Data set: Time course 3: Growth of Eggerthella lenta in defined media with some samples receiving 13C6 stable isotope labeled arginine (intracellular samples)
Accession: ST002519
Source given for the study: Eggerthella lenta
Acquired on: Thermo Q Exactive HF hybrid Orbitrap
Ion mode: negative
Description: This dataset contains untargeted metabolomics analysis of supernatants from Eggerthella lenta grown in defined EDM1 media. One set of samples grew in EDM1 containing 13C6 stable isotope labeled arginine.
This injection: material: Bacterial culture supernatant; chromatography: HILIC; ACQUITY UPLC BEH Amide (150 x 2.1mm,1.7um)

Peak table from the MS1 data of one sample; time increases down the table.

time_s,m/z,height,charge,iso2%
406,170.871,8.0e4,-,-
406,161.903,7.9e4,-,-
406,166.895,6.8e4,-,-
406,192.900,5.9e4,-,-
406,171.932,4.6e4,-,-
406,159.086,4.4e4,-,-
407,68.996,9.0e4,-,-
407,360.977,6.7e4,-,-
408,165.023,3.9e4,-,-
408,220.007,1.9e5,-,-
408,371.006,1.7e5,-,-
408,454.967,6.5e4,-,-
408,128.009,1.9e4,-,-
409,415.956,1.5e5,-,-
409,331.995,9.5e4,-,-
409,499.918,6.4e4,-,-
409,583.879,5.1e4,-,-
409,372.812,3.8e4,-,-
409,202.892,3.4e4,-,-
409,538.929,3.3e4,-,-
409,308.995,3.2e4,-,-
409,417.954,2.7e4,-,-
409,203.104,2.3e4,-,-
409,585.877,1.7e4,-,-
410,128.951,1.1e5,-,-
410,147.045,7.4e4,-,-
410,378.204,4.9e4,-,-
410,144.045,2.7e4,-,-
410,210.077,1.9e4,-,-
411,132.923,1.2e5,-,-
411,202.929,9.4e4,-,-
411,91.019,5.0e4,-,-
412,802.650,5.7e4,-,-
412,552.764,4.7e4,-,-
412,801.651,4.6e4,-,-
412,120.928,1.2e5,-,-
412,300.878,7.6e4,-,-
412,288.851,5.2e4,-,-
412,759.671,3.1e4,-,-
412,216.917,2.1e4,-,-
412,83.962,1.9e4,-,-
413,632.729,2.1e5,1,55
413,716.690,1.3e5,1,58
413,130.930,1.1e5,-,-
413,129.373,9.2e4,-,-
413,384.840,9.2e4,-,-
413,128.548,8.6e4,-,-
413,74.221,7.3e4,-,-
413,132.962,5.9e4,-,-
413,468.802,5.9e4,-,-
413,84.970,5.5e4,-,-
413,74.222,5.0e4,-,-
413,884.613,4.8e4,1,70
413,130.952,4.0e4,-,-
413,95.211,3.5e4,-,-
413,95.213,2.9e4,-,-
413,211.997,2.0e4,-,-
413,199.997,1.9e4,-,-
414,636.725,2.5e4,-,-
414,800.652,8.6e4,-,-
414,720.687,2.1e4,-,-
415,804.648,1.4e4,-,-
416,130.113,5.3e4,1,-
416,113.926,5.1e4,-,-
416,381.972,2.2e4,-,-
416,299.138,5.7e4,-,-
416,90.988,4.8e4,-,-
416,276.018,2.4e4,-,-
416,293.176,2.1e4,-,-
417,116.921,1.6e5,-,-
417,360.099,1.5e5,1,-
417,213.010,1.2e5,-,-
417,275.010,8.9e4,-,-
417,321.015,5.1e4,-,-
417,491.194,3.5e4,-,-
417,454.777,3.4e4,-,-
417,490.066,2.2e4,-,-
417,404.109,2.0e4,-,-
417,88.040,1.8e4,-,-
417,488.938,1.7e4,-,-
417,363.108,1.6e4,-,-
417,404.977,1.5e4,-,-
418,230.013,2.0e5,-,-
418,176.093,4.4e4,-,-
418,91.007,1.4e4,-,-
419,186.023,8.4e4,-,-
419,231.013,2.5e4,-,-
419,622.700,2.4e4,-,-
419,103.920,1.8e4,-,-
419,370.815,5.1e4,-,-
419,456.774,2.1e4,-,-
419,540.736,1.9e4,-,-
419,624.697,1.8e4,-,-
419,708.659,1.7e4,-,-
419,706.661,1.6e4,-,-
419,207.051,1.4e4,-,-
420,101.934,1.3e5,-,-
420,538.738,2.8e4,-,-
422,215.974,5.1e4,-,-
422,164.035,1.5e4,-,-
423,137.036,2.0e4,-,-
424,442.813,2.2e4,-,-
424,360.851,1.8e4,-,-
424,128.008,1.4e4,-,-
425,142.051,1.4e5,1,-
425,115.943,1.1e5,-,-
425,328.810,5.0e4,-,-
425,128.062,1.7e4,-,-
425,90.934,1.6e4,-,-
425,368.813,1.7e4,-,-
426,115.916,6.9e4,-,-
426,115.914,3.0e4,-,-
426,203.104,2.6e4,-,-
426,128.009,1.6e4,-,-
426,175.930,1.5e4,-,-
427,130.051,1.6e5,-,-
427,98.025,1.1e5,-,-
427,100.952,1.1e5,-,-
427,100.926,6.5e4,-,-
427,313.974,3.4e4,-,-
427,144.916,3.4e4,-,-
427,84.939,3.1e4,-,-
427,364.870,2.9e4,-,-
427,83.931,2.6e4,-,-
427,447.069,2.5e4,-,-
427,490.066,2.0e4,-,-
427,119.017,1.9e4,-,-
427,198.075,1.5e4,-,-
427,115.944,1.8e5,-,-
427,231.013,1.7e5,1,-
427,491.194,1.3e5,-,-
427,317.021,1.1e5,-,-
427,228.018,1.1e5,-,-
427,187.022,1.0e5,-,-
427,168.012,9.9e4,-,-
427,68.996,9.4e4,-,-
427,404.109,9.1e4,-,-
427,94.981,8.6e4,-,-
427,103.920,7.8e4,-,-
427,165.023,7.2e4,-,-
427,326.094,6.9e4,-,-
427,241.005,6.7e4,-,-
427,172.958,6.5e4,-,-
427,316.109,6.2e4,-,-
427,184.028,5.8e4,-,-
427,87.925,5.3e4,-,-
427,214.010,5.3e4,-,-
427,122.976,5.1e4,-,-
427,358.104,5.1e4,-,-
427,168.981,4.1e4,-,-
427,363.107,4.0e4,-,-
427,293.176,4.0e4,-,-
427,91.020,3.9e4,-,-
427,214.935,3.8e4,-,-
427,303.972,3.6e4,-,-
427,142.982,3.4e4,-,-
427,211.015,3.4e4,-,-
427,300.973,3.3e4,-,-
427,273.015,3.2e4,-,-
427,145.931,3.2e4,-,-
427,445.188,3.1e4,-,-
427,301.972,3.1e4,-,-
427,128.072,3.1e4,-,-
427,218.964,2.7e4,-,-
427,297.974,2.7e4,-,-
427,281.950,2.4e4,-,-
427,302.973,2.2e4,-,-
427,248.987,2.1e4,-,-
427,362.024,2.1e4,-,-
427,134.008,2.0e4,-,-
427,305.975,2.0e4,-,-
427,358.972,2.0e4,-,-
427,308.998,1.8e4,-,-
427,299.972,1.7e4,-,-
427,126.031,1.6e4,-,-
427,84.009,1.5e4,-,-
428,276.018,1.0e5,1,35
428,232.011,5.3e4,-,-
428,145.950,4.1e4,-,-
428,196.947,2.7e4,-,-
428,180.931,1.8e4,-,-
428,365.103,1.7e4,-,-
428,189.932,1.7e4,-,-
428,448.832,1.6e4,-,-
428,215.009,1.6e4,-,-
428,264.981,1.4e4,-,-
429,115.916,8.4e4,-,-
429,144.917,4.7e4,-,-
429,285.031,2.5e4,-,-
429,531.031,1.4e4,-,-
430,200.890,7.1e4,-,-
430,280.908,3.9e4,-,-
430,358.852,3.5e4,-,-
430,116.904,2.9e4,-,-
430,219.950,2.2e4,-,-
430,280.014,2.2e4,-,-
430,116.897,1.7e4,-,-
430,144.955,1.1e5,-,-
431,100.953,1.5e5,-,-
432,115.897,2.0e5,-,-
432,144.890,1.2e5,-,-
432,134.865,3.4e4,-,-
432,225.897,3.2e4,-,-
432,108.902,2.5e4,-,-
432,162.940,2.0e4,-,-
432,236.930,1.6e4,-,-
433,190.861,2.9e4,-,-
433,217.880,2.1e4,-,-
434,144.956,1.1e5,-,-
434,73.029,4.1e4,-,-
434,182.897,2.3e4,-,-
434,360.852,2.0e4,-,-
434,188.933,1.8e4,-,-
434,342.878,1.4e4,-,-
434,245.875,1.4e4,-,-
434,348.822,1.4e4,-,-
434,108.902,1.4e4,-,-
435,163.897,2.0e5,-,-
435,102.020,1.8e5,-,-
435,328.810,1.8e5,1,16
435,192.929,7.8e4,-,-
435,165.894,7.3e4,-,-
435,180.900,4.9e4,-,-
435,215.869,2.6e4,-,-
435,170.871,2.4e4,-,-
435,162.839,2.4e4,-,-
435,136.910,2.3e4,-,-
435,147.927,2.3e4,-,-
435,164.898,2.1e4,-,-
435,207.931,2.1e4,-,-
435,326.816,1.8e4,-,-
435,116.997,1.8e4,-,-
435,217.866,1.7e4,-,-
435,174.930,1.7e4,-,-
435,300.816,1.7e4,-,-
435,128.063,1.7e4,-,-
435,82.972,1.6e4,-,-
435,259.816,1.4e4,-,-
435,221.843,1.4e4,-,-
435,146.939,1.3e5,-,-
435,132.868,6.6e4,-,-
435,116.952,4.0e4,-,-
435,192.900,2.9e4,-,-
435,160.842,2.5e4,-,-
435,134.924,2.3e4,-,-
435,136.863,2.1e4,-,-
435,276.890,1.5e4,-,-
435,112.040,1.5e4,-,-
437,153.869,5.6e4,-,-
437,312.836,4.5e4,-,-
437,102.949,2.9e4,-,-
437,194.924,2.7e4,-,-
437,138.890,2.4e4,-,-
437,294.831,2.1e4,-,-
437,234.820,1.6e4,-,-
437,126.881,1.5e4,-,-
438,200.859,1.2e5,-,-
438,132.900,9.8e4,-,-
438,119.908,7.1e4,-,-
438,285.909,6.2e4,-,-
438,335.891,4.9e4,-,-
438,244.849,4.8e4,-,-
438,265.851,4.8e4,-,-
438,239.903,4.5e4,-,-
438,255.822,4.3e4,-,-
438,257.820,3.8e4,-,-
438,272.820,3.6e4,-,-
438,201.859,3.5e4,-,-
438,121.905,3.0e4,-,-
438,267.848,2.8e4,-,-
438,219.846,2.3e4,-,-
438,325.863,2.0e4,-,-
438,258.916,2.0e4,-,-
438,148.919,1.9e4,-,-
438,198.865,1.5e4,-,-
439,213.880,1.6e5,-,-
440,157.931,1.5e5,-,-
440,144.891,1.4e5,-,-
440,83.931,4.2e4,-,-
440,183.934,3.5e4,-,-
440,97.931,3.4e4,-,-
440,217.854,2.2e4,-,-
440,180.931,1.9e4,-,-
440,114.934,1.9e5,-,-
440,266.943,8.5e4,-,-
440,292.967,6.4e4,-,-
440,236.953,4.7e4,-,-
440,283.946,3.6e4,-,-
440,401.016,3.0e4,-,-
440,377.936,2.2e4,-,-
440,233.021,2.2e4,-,-
440,158.931,1.7e4,-,-
440,101.220,1.6e4,-,-
440,221.903,1.6e4,-,-
440,116.273,1.6e4,-,-
440,186.888,1.5e4,-,-
441,293.974,1.8e5,1,-
441,232.931,1.7e5,1,-
441,334.978,1.5e5,1,-
441,442.018,1.4e5,-,-
441,229.937,8.6e4,-,-
441,288.972,8.5e4,-,-
441,248.969,7.5e4,-,-
441,396.012,7.2e4,1,-
441,362.007,5.8e4,-,-
441,172.958,5.7e4,-,-
441,233.930,5.0e4,-,-
441,399.020,4.8e4,-,-
441,326.954,4.6e4,-,-
441,338.972,3.5e4,-,-
441,190.888,3.3e4,-,-
441,245.974,3.2e4,-,-
441,249.966,3.0e4,-,-
441,188.942,3.0e4,-,-
441,268.940,2.9e4,-,-
441,258.961,2.9e4,-,-
441,204.979,2.6e4,-,-
441,184.890,2.6e4,-,-
441,188.888,2.5e4,-,-
441,189.889,2.2e4,-,-
441,186.934,2.0e4,-,-
441,145.051,1.9e4,-,-
441,216.031,1.7e4,-,-
442,132.923,9.7e4,-,-
442,299.088,4.6e4,-,-
442,259.987,3.7e4,-,-
442,185.947,1.9e4,-,-
442,143.952,1.6e4,-,-
442,158.939,1.4e4,-,-
442,174.934,2.7e4,-,-
443,176.002,6.6e4,-,-
443,295.975,3.8e4,-,-
443,224.909,2.0e4,-,-
443,133.924,1.5e4,-,-
444,115.944,2.2e5,-,-
444,100.952,1.9e5,-,-
444,75.009,8.7e4,-,-
444,115.916,8.6e4,-,-
444,100.930,6.8e4,-,-
444,171.947,5.8e4,-,-
444,160.935,5.6e4,-,-
444,128.929,3.4e4,-,-
444,116.923,3.3e4,-,-
444,164.898,1.8e4,-,-
444,201.958,1.7e4,-,-
444,159.939,1.6e4,-,-
444,268.877,1.5e4,-,-
444,330.809,1.5e4,-,-
444,162.940,1.4e4,-,-
444,115.899,1.7e5,-,-
444,100.916,1.2e5,-,-
444,117.925,1.0e5,-,-
444,116.953,3.9e4,-,-
444,212.911,2.8e4,-,-
444,178.903,2.2e4,-,-
444,134.925,2.0e4,-,-
444,119.023,1.7e4,-,-
444,109.029,1.6e4,-,-
445,102.020,2.1e5,-,-
445,177.903,1.4e5,-,-
445,115.925,1.1e5,-,-
445,265.851,5.5e4,-,-
445,244.849,4.9e4,-,-
445,143.916,4.3e4,-,-
445,199.851,4.0e4,-,-
445,274.891,3.4e4,-,-
445,192.900,1.8e4,-,-
445,115.570,1.7e4,-,-
445,216.877,1.6e4,-,-
445,116.273,1.5e4,-,-
445,217.880,1.5e4,-,-
446,130.051,1.6e5,1,-
446,163.897,1.6e5,-,-
446,100.937,7.3e4,-,-
446,155.866,3.8e4,-,-
446,180.067,2.8e4,-,-
446,116.996,2.4e4,-,-
446,178.051,2.1e4,-,-
446,234.820,1.9e4,-,-
446,148.919,1.8e4,-,-
446,98.907,1.4e4,-,-
447,328.810,9.2e4,1,-
447,335.891,8.3e4,-,-
447,192.929,7.2e4,-,-
447,144.929,6.1e4,-,-
447,267.848,3.7e4,-,-
447,294.831,2.6e4,-,-
447,100.940,1.9e4,-,-
447,236.930,1.7e4,-,-
447,215.869,1.7e4,-,-
447,300.815,1.5e4,-,-
447,142.051,1.6e5,1,-
447,200.859,1.4e5,-,-
447,312.836,9.3e4,-,-
447,215.877,8.5e4,-,-
447,153.869,7.7e4,-,-
447,216.854,6.7e4,-,-
447,255.822,4.1e4,-,-
447,257.819,4.0e4,-,-
447,229.874,3.9e4,-,-
